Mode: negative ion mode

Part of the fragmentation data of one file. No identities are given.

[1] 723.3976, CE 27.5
[501.323, 6]
[519.333, 100]
[520.337, 16]

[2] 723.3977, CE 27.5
[519.333, 100]
[520.337, 16]

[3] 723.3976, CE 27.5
[59.013, 50]
[71.013, 4]
[101.023, 4]
[113.023, 3]
[423.290, 2]
[425.306, 4]
[457.335, 6]
[501.323, 100]
[502.327, 16]
[519.334, 13]
[543.332, 2]

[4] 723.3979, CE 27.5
[59.013, 2]
[71.049, 3]
[96.959, 5]
[319.243, 2]
[471.312, 14]
[501.324, 3]
[519.333, 100]
[520.337, 16]

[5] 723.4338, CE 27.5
[59.013, 5]
[71.013, 4]
[183.139, 7]
[195.139, 4]
[209.118, 21]
[211.134, 100]
[212.137, 6]
[227.129, 11]
[253.093, 16]
[275.202, 5]
[277.218, 22]
[293.213, 58]
[294.216, 6]
[447.225, 6]

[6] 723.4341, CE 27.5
[59.013, 4]
[71.013, 4]
[83.049, 4]
[101.023, 3]
[163.112, 3]
[209.118, 75]
[210.121, 4]
[227.129, 9]
[235.082, 6]
[253.093, 9]
[277.218, 100]
[278.221, 9]

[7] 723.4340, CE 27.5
[59.013, 3]
[71.013, 2]
[83.049, 4]
[101.023, 2]
[163.112, 3]
[165.128, 2]
[209.118, 100]
[210.121, 6]
[227.129, 11]
[253.093, 8]
[277.218, 47]
[278.221, 4]

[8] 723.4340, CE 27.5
[59.013, 4]
[71.013, 3]
[83.049, 4]
[101.023, 3]
[163.112, 4]
[165.128, 2]
[209.118, 100]
[210.121, 6]
[227.129, 12]
[235.082, 4]
[253.093, 9]
[277.218, 83]
[278.221, 8]

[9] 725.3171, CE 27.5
[59.013, 23]
[61.987, 23]
[71.013, 21]
[88.987, 14]
[89.023, 14]
[101.023, 17]
[165.128, 13]
[209.118, 34]
[225.113, 24]
[291.197, 92]
[397.136, 80]
[415.146, 37]
[689.342, 20]
[725.316, 100]

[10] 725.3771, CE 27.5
[59.013, 13]
[167.107, 3]
[179.144, 3]
[195.139, 10]
[197.118, 12]
[205.123, 11]
[223.134, 100]
[224.137, 6]
[235.082, 3]
[253.093, 5]
[309.208, 4]
[459.225, 16]
[647.344, 3]
[665.354, 4]

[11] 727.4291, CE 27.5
[59.013, 20]
[71.013, 2]
[101.023, 2]
[171.102, 85]
[172.105, 4]
[235.083, 3]
[253.093, 8]
[277.218, 100]
[278.221, 9]

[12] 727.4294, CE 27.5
[59.013, 16]
[127.112, 2]
[171.102, 100]
[172.106, 4]
[253.093, 5]
[277.218, 54]
[278.221, 4]
[407.194, 4]

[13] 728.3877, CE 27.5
[59.013, 7]
[61.987, 100]
[504.342, 6]
[505.345, 9]
[506.347, 7]

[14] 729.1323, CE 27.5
[107.013, 13]
[151.003, 42]
[178.998, 36]
[241.051, 17]
[375.051, 31]
[393.062, 20]
[403.046, 19]
[419.041, 12]
[421.057, 33]
[465.047, 100]
[466.051, 13]
[565.063, 22]
[583.074, 21]
[611.105, 18]

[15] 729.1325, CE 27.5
[107.013, 15]
[151.003, 48]
[178.998, 40]
[241.051, 24]
[375.052, 41]
[393.062, 28]
[403.047, 24]
[419.042, 15]
[421.057, 35]
[465.047, 100]
[466.050, 14]
[583.074, 58]
[611.105, 13]
[729.132, 24]

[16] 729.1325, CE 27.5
[107.013, 15]
[151.003, 48]
[178.998, 50]
[219.030, 18]
[239.035, 13]
[241.051, 26]
[375.051, 34]
[393.063, 19]
[403.046, 27]
[421.057, 35]
[465.047, 100]
[565.063, 28]
[583.074, 27]
[611.106, 22]

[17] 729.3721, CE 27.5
[59.013, 4]
[61.987, 13]
[83.049, 5]
[101.023, 4]
[195.139, 5]
[201.113, 8]
[205.123, 5]
[209.118, 100]
[210.122, 5]
[223.134, 52]
[227.129, 17]
[253.093, 8]
[445.208, 4]
[459.225, 5]

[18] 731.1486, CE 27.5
[135.029, 8]
[151.003, 4]
[163.040, 3]
[178.998, 5]
[214.027, 4]
[242.022, 3]
[259.025, 3]
[270.018, 4]
[271.025, 22]
[287.020, 12]
[316.023, 89]
[317.029, 17]
[449.073, 100]
[450.077, 11]

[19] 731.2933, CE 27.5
[59.013, 63]
[61.987, 8]
[71.013, 58]
[85.028, 7]
[89.023, 69]
[101.023, 5]
[113.024, 8]
[131.034, 9]
[149.045, 9]
[313.109, 8]
[341.104, 40]
[356.127, 26]
[371.150, 100]
[372.154, 9]

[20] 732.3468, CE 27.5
[61.987, 100]

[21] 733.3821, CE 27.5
[59.013, 52]
[71.013, 3]
[73.028, 3]
[101.023, 3]
[451.286, 9]
[469.297, 100]
[470.300, 15]

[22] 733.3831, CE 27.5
[59.013, 61]
[61.987, 4]
[71.013, 3]
[73.028, 3]
[96.959, 3]
[101.023, 2]
[209.118, 5]
[409.276, 2]
[451.286, 7]
[469.297, 100]
[470.300, 17]

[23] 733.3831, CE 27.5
[59.013, 61]
[61.987, 4]
[71.013, 3]
[73.028, 3]
[96.959, 3]
[101.023, 2]
[209.118, 5]
[409.276, 2]
[451.286, 7]
[469.297, 100]
[470.300, 17]

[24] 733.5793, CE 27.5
[277.217, 4]
[455.354, 100]
[456.357, 17]

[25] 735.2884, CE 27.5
[125.024, 100]
[137.024, 92]
[146.037, 28]
[164.011, 21]
[165.019, 61]
[167.035, 32]
[179.035, 21]
[271.135, 37]
[313.145, 22]
[567.246, 30]
[673.286, 18]
[717.278, 85]
[718.281, 17]
[735.289, 75]

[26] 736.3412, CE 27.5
[61.987, 100]

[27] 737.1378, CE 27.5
[59.013, 37]
[96.959, 38]
[119.049, 51]
[125.024, 46]
[139.003, 32]
[151.003, 55]
[163.040, 41]
[178.998, 58]
[419.042, 39]
[435.037, 50]
[515.303, 100]
[591.079, 65]
[599.105, 29]
[737.139, 79]

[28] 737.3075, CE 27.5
[59.013, 6]
[71.013, 9]
[78.985, 6]
[79.956, 14]
[80.964, 72]
[94.980, 17]
[134.975, 7]
[148.991, 7]
[152.986, 7]
[164.986, 14]
[209.118, 6]
[225.007, 27]
[509.172, 5]
[737.308, 100]

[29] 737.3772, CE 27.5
[59.013, 12]
[71.013, 7]
[89.024, 5]
[101.023, 4]
[113.024, 2]
[424.263, 4]
[437.271, 4]
[455.283, 3]
[485.291, 13]
[515.302, 2]
[533.313, 100]
[534.316, 16]
[677.357, 5]

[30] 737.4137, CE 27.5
[59.013, 8]
[61.987, 9]
[69.033, 5]
[71.013, 7]
[78.958, 4]
[80.964, 4]
[89.023, 3]
[101.023, 4]
[161.097, 3]
[179.107, 7]
[197.118, 38]
[277.218, 51]
[278.221, 3]
[737.413, 100]
